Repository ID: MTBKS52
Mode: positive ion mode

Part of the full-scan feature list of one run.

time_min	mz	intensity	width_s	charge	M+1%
15.73	559.455	2.0e1	9	-	-
15.73	601.379	1.4e1	6	-	-
15.74	141.985	5.8e1	19	-	-
15.74	588.502	5.1e1	8	-	-
15.74	560.481	3.9e1	4	-	-
15.74	668.621	3.4e1	5	-	-
15.74	643.550	2.5e1	3	-	-
15.74	715.139	2.0e1	5	-	-
15.75	593.530	5.5e1	10	-	-
15.75	652.604	4.4e1	4	-	-
15.75	690.629	3.5e1	5	-	-
15.75	146.983	3.5e1	9	-	-
15.75	575.488	3.0e1	4	-	-
15.75	617.386	1.9e1	2	-	-
15.75	101.019	1.9e1	3	-	-
15.75	507.432	1.6e1	4	-	-
15.75	538.491	8.0e1	26	1	45
15.75	638.597	5.3e1	7	-	-
15.75	537.476	3.4e1	5	-	-
15.75	542.532	3.2e1	4	-	-
15.75	366.253	3.0e1	3	-	-
15.75	716.647	2.6e1	3	-	-
15.75	691.614	2.4e1	5	-	-
15.75	719.565	1.6e1	2	-	-
15.75	1167.558	1.5e1	3	-	-
15.76	634.578	7.5e1	8	-	-
15.76	536.481	5.9e1	7	-	-
15.76	507.235	5.1e1	7	-	-
15.76	567.530	4.6e1	4	-	-
15.76	599.381	3.7e1	5	-	-
15.76	555.525	3.3e1	4	-	-
15.76	601.511	2.7e1	5	-	-
15.76	600.354	2.3e1	5	-	-
15.77	576.506	7.6e1	28	-	-
15.77	243.876	5.4e1	17	-	-
15.77	591.527	4.9e1	5	-	-
15.77	644.552	4.8e1	6	-	-
15.77	614.522	4.7e1	7	-	-
15.77	551.496	4.2e1	13	-	-
15.77	406.310	4.1e1	5	-	-
15.77	688.604	3.1e1	6	-	-
15.77	700.600	3.1e1	4	-	-
15.77	482.432	3.1e1	5	-	-
15.77	528.505	2.8e1	5	-	-
15.77	480.418	2.7e1	5	-	-
15.77	734.658	2.4e1	5	-	-
15.77	165.988	1.9e1	5	-	-
15.78	604.535	7.6e1	23	-	-
15.78	624.590	6.5e1	8	-	-
15.78	641.545	1.8e1	6	-	-
15.78	727.291	1.7e1	2	-	-
15.78	387.236	1.7e1	5	-	-
15.79	354.170	7.2e1	5	-	-
15.79	608.566	7.2e1	6	-	-
15.79	524.477	7.2e1	15	1	45
15.79	650.596	6.2e1	10	-	-
15.79	609.561	4.9e1	6	-	-
15.79	140.995	4.4e1	7	-	-
15.79	399.192	4.2e1	4	-	-
15.79	683.556	2.8e1	4	-	-
15.79	967.482	1.5e1	2	-	-
15.80	581.543	5.5e1	11	-	-
15.80	574.494	5.2e1	12	1	57
15.80	142.993	2.4e1	7	-	-
15.80	594.543	8.3e1	5	-	-
15.80	508.444	4.3e1	6	-	-
15.80	631.532	3.7e1	5	-	-
15.80	520.439	3.1e1	4	-	-
15.80	103.960	1.6e1	7	-	-
15.80	493.190	1.6e1	4	-	-
15.81	550.492	8.6e1	18	-	-
15.81	538.499	7.3e1	10	-	-
15.81	554.518	6.8e1	4	-	-
15.81	540.510	6.8e1	38	1	42
15.81	637.597	4.1e1	5	-	-
15.81	597.559	2.8e1	3	-	-
15.81	507.440	2.1e1	5	-	-
15.81	712.602	2.1e1	6	-	-
15.81	521.454	1.9e1	5	-	-
15.81	653.619	1.9e1	5	-	-
15.81	703.644	1.6e1	8	-	-
15.82	596.568	7.3e1	7	-	-
15.82	617.528	4.3e1	6	-	-
15.82	688.619	4.2e1	12	-	-
15.82	702.629	3.7e1	4	-	-
15.82	692.638	3.3e1	4	-	-
15.82	482.427	3.3e1	3	-	-
15.82	611.590	3.0e1	3	-	-
15.82	718.661	3.0e1	8	-	-
15.83	638.609	5.0e1	3	-	-
15.83	586.494	3.7e1	3	-	-
15.83	546.461	3.5e1	4	-	-
15.84	622.573	7.7e1	15	-	-
15.84	554.527	7.4e1	12	-	-
15.84	588.508	7.2e1	9	-	-
15.84	562.491	7.0e1	10	-	-
15.84	560.475	4.6e1	23	-	-
15.84	663.609	4.3e1	4	-	-
15.84	496.450	3.8e1	7	-	-
15.84	583.542	3.5e1	6	-	-
15.84	338.321	3.2e1	11	-	-
15.84	229.136	2.7e1	7	-	-
15.84	442.283	2.1e1	3	-	-
15.85	648.591	6.5e1	11	-	-
15.85	652.610	4.5e1	5	-	-
15.85	645.557	3.5e1	8	-	-
15.85	597.573	3.0e1	5	-	-
15.85	612.591	2.8e1	5	-	-
15.85	142.988	2.1e1	5	-	-
15.85	115.968	2.0e1	10	-	-
15.86	658.565	5.2e1	5	-	-
15.86	512.479	5.1e1	8	-	-
15.86	526.492	5.1e1	6	-	-
15.86	485.307	4.9e1	7	-	-
15.86	621.568	4.7e1	9	-	-
15.86	337.248	1.9e1	5	-	-
15.86	182.186	1.7e1	3	-	-
15.86	114.021	1.5e1	3	-	-
15.86	608.562	7.6e1	13	-	-
15.86	184.984	6.4e1	16	-	-
15.86	664.616	5.9e1	11	-	-
15.86	485.317	5.4e1	5	-	-
15.86	624.579	5.3e1	4	-	-
15.86	674.604	4.5e1	8	-	-
15.86	678.638	4.1e1	6	-	-
15.86	629.544	3.4e1	5	-	-
15.86	544.435	2.0e1	7	-	-
15.86	681.635	1.9e1	4	-	-
15.86	713.601	1.6e1	4	-	-
15.86	185.114	1.4e1	8	-	-
15.87	565.508	5.9e1	11	-	-
15.87	511.469	2.5e1	8	-	-
15.87	531.413	1.5e1	5	-	-
15.88	568.533	7.4e1	11	1	47
15.88	534.455	4.6e1	4	-	-
15.88	595.550	4.4e1	16	-	-
15.88	617.361	4.2e1	4	-	-
15.88	498.465	3.4e1	10	-	-
15.88	700.612	3.1e1	3	-	-
15.88	570.544	3.0e1	10	-	-
15.88	687.585	2.5e1	5	-	-
15.88	284.900	1.6e1	4	-	-
15.88	486.486	1.5e1	6	-	-
15.89	590.521	8.1e1	19	1	60
15.89	380.189	6.5e1	4	-	-
15.89	609.567	4.1e1	6	-	-
15.89	577.502	3.8e1	10	-	-
15.89	682.583	3.2e1	5	-	-
15.89	145.957	2.9e1	5	-	-
15.89	732.673	2.6e1	4	-	-
15.89	657.548	2.3e1	4	-	-
15.89	136.025	2.2e1	7	-	-
15.89	599.567	1.4e1	4	-	-
15.90	606.548	8.4e1	31	-	-
15.90	635.566	4.2e1	10	-	-
15.90	577.511	4.0e1	9	-	-
15.90	661.590	3.6e1	8	-	-
15.90	599.368	3.1e1	7	-	-
15.90	665.627	2.8e1	7	-	-
15.90	406.314	1.7e1	13	-	-
15.91	616.527	5.8e1	8	-	-
15.91	581.532	4.7e1	5	-	-
15.91	553.513	4.2e1	10	-	-
15.91	633.569	3.8e1	7	-	-
15.91	526.499	3.7e1	3	-	-
15.91	730.668	1.8e1	4	-	-
15.91	813.438	7.2e1	6	-	-
15.91	737.420	5.2e1	5	-	-
15.91	652.619	4.9e1	6	1	54
15.91	398.269	1.5e1	6	-	-
15.92	620.568	7.9e1	2	-	-
15.92	536.473	6.1e1	7	-	-
15.92	548.476	6.1e1	19	-	-
15.92	586.484	3.4e1	11	-	-
15.92	702.627	3.3e1	5	-	-
15.92	494.435	3.2e1	2	-	-
15.92	659.585	2.8e1	4	-	-
15.92	679.640	2.5e1	9	-	-
15.93	676.616	6.6e1	12	-	-
15.93	662.602	5.1e1	9	-	-
15.93	629.522	2.7e1	5	-	-
15.93	726.636	2.2e1	3	-	-
15.93	706.668	2.2e1	4	-	-
15.94	582.546	6.9e1	3	-	-
15.94	632.560	6.7e1	13	-	-
15.94	675.588	3.5e1	4	-	-
15.94	575.488	3.4e1	7	-	-
15.94	637.590	3.4e1	6	-	-
15.94	273.160	3.0e1	8	-	-
15.94	102.132	1.7e1	16	-	-
15.94	499.470	1.6e1	6	-	-
15.95	564.513	8.6e1	4	-	-
15.95	813.447	8.5e1	5	1	64
15.95	441.285	7.6e1	9	-	-
15.95	646.572	6.2e1	14	-	-
15.95	624.586	5.7e1	8	-	-
15.95	690.622	4.5e1	4	-	-
15.95	670.577	3.3e1	4	-	-
15.95	508.448	3.3e1	4	-	-
15.95	226.945	2.0e1	7	-	-
